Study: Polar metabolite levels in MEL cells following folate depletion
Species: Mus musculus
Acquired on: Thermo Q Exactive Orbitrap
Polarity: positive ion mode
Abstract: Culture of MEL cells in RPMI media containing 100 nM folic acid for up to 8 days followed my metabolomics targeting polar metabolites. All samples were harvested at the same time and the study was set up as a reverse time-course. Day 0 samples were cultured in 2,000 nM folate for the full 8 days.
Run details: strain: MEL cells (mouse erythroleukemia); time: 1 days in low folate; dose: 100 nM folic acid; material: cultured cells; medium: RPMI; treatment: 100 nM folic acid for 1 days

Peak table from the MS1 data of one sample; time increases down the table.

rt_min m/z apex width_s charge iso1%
7.48 384.144 2.1e5 9 - -
7.48 246.097 1.9e5 11 - -
7.48 262.091 1.9e5 16 - -
7.48 434.142 1.8e5 7 - -
7.48 347.155 1.8e5 10 - -
7.48 256.175 1.6e5 9 - -
7.48 338.163 1.4e5 14 - -
7.48 368.166 1.3e5 11 1 12
7.48 442.242 1.3e5 7 - -
7.48 297.079 1.2e5 11 - -
7.48 269.211 1.1e5 7 - -
7.48 428.239 1.0e5 7 - -
7.48 356.279 9.6e4 7 - -
7.48 301.116 9.3e4 7 - -
7.48 270.147 9.3e4 7 - -
7.48 384.077 9.3e4 7 - -
7.48 260.197 9.2e4 7 - -
7.48 344.227 9.0e4 7 - -
7.48 384.403 8.2e4 7 - -
7.52 189.123 7.1e5 14 - -
7.52 786.163 6.4e5 14 1 30
7.52 116.031 5.5e5 16 - -
7.52 116.081 4.1e5 14 - -
7.52 453.404 3.4e5 9 1 33
7.52 242.158 3.1e5 21 - -
7.52 116.083 2.6e5 14 - -
7.52 185.165 1.8e5 69 - -
7.52 378.132 1.8e5 9 1 6
7.52 297.058 1.8e5 10 - -
7.52 501.389 1.7e5 19 1 13
7.52 298.096 1.7e5 13 - -
7.52 313.175 1.5e5 7 - -
7.52 359.253 1.1e5 9 - -
7.52 440.104 1.0e5 7 - -
7.52 399.346 9.2e4 7 - -
7.52 350.326 8.9e4 7 - -
7.52 361.234 8.7e4 9 - -
7.52 531.279 8.1e4 5 - -
7.52 391.232 8.0e4 7 - -
7.56 415.042 2.3e5 65 1 28
7.56 170.096 1.7e5 81 - -
7.56 254.074 1.2e5 7 - -
7.56 355.206 9.7e4 7 - -
7.56 457.111 8.3e4 11 - -
7.56 455.170 7.7e4 13 - -
7.56 294.122 7.7e4 7 - -
7.56 344.262 7.5e4 7 - -
7.56 472.435 7.5e4 7 - -
7.56 285.205 7.4e4 7 - -
7.56 304.150 7.4e4 7 - -
7.56 384.188 7.1e4 7 - -
7.56 287.197 6.6e4 7 - -
7.58 343.234 2.9e5 17 - -
7.60 130.159 7.6e5 85 - -
7.60 307.113 3.7e5 34 1 14
7.60 87.092 2.5e5 46 - -
7.60 125.071 1.7e5 65 - -
7.60 732.553 1.7e5 25 - -
7.60 174.998 1.3e5 16 - -
7.60 239.148 1.3e5 76 - -
7.60 385.219 1.1e5 16 - -
7.60 144.138 1.0e5 58 - -
7.60 356.243 8.8e4 7 - -
7.60 280.162 8.0e4 7 - -
7.60 311.269 7.2e4 14 - -
7.60 266.091 7.1e4 11 - -
7.60 310.201 5.7e4 7 - -
7.60 354.285 5.6e4 7 - -
7.60 398.229 5.5e4 7 - -
7.64 232.092 2.0e5 16 - -
7.64 214.180 2.0e5 71 - -
7.64 140.126 1.4e5 62 - -
7.64 204.063 1.4e5 11 - -
7.64 171.075 1.3e5 16 - -
7.64 116.107 1.1e5 62 - -
7.64 259.238 9.2e4 9 - -
7.64 100.112 9.1e4 16 - -
7.64 399.394 8.6e4 7 - -
7.64 83.060 7.9e4 62 - -
7.64 358.201 7.7e4 60 - -
7.64 360.977 7.2e4 58 - -
7.64 142.123 7.0e4 55 - -
7.64 286.212 7.0e4 9 - -
7.64 344.237 6.9e4 9 - -
7.64 316.211 6.4e4 7 - -
7.64 364.342 5.6e4 7 - -
7.64 300.216 5.6e4 14 - -
7.67 119.049 4.0e5 16 - -
7.67 263.076 2.2e5 21 1 28
7.67 708.512 1.7e5 62 - -
7.67 377.112 1.7e5 17 - -
7.67 226.045 1.6e5 14 - -
7.67 746.604 1.3e5 32 - -
7.67 142.096 1.2e5 11 - -
7.67 246.133 9.3e4 62 - -
7.67 170.092 7.7e4 11 - -
7.67 620.435 7.2e4 39 - -
7.67 288.253 6.9e4 58 - -
7.67 147.076 6.8e4 11 - -
7.67 444.141 6.8e4 15 - -
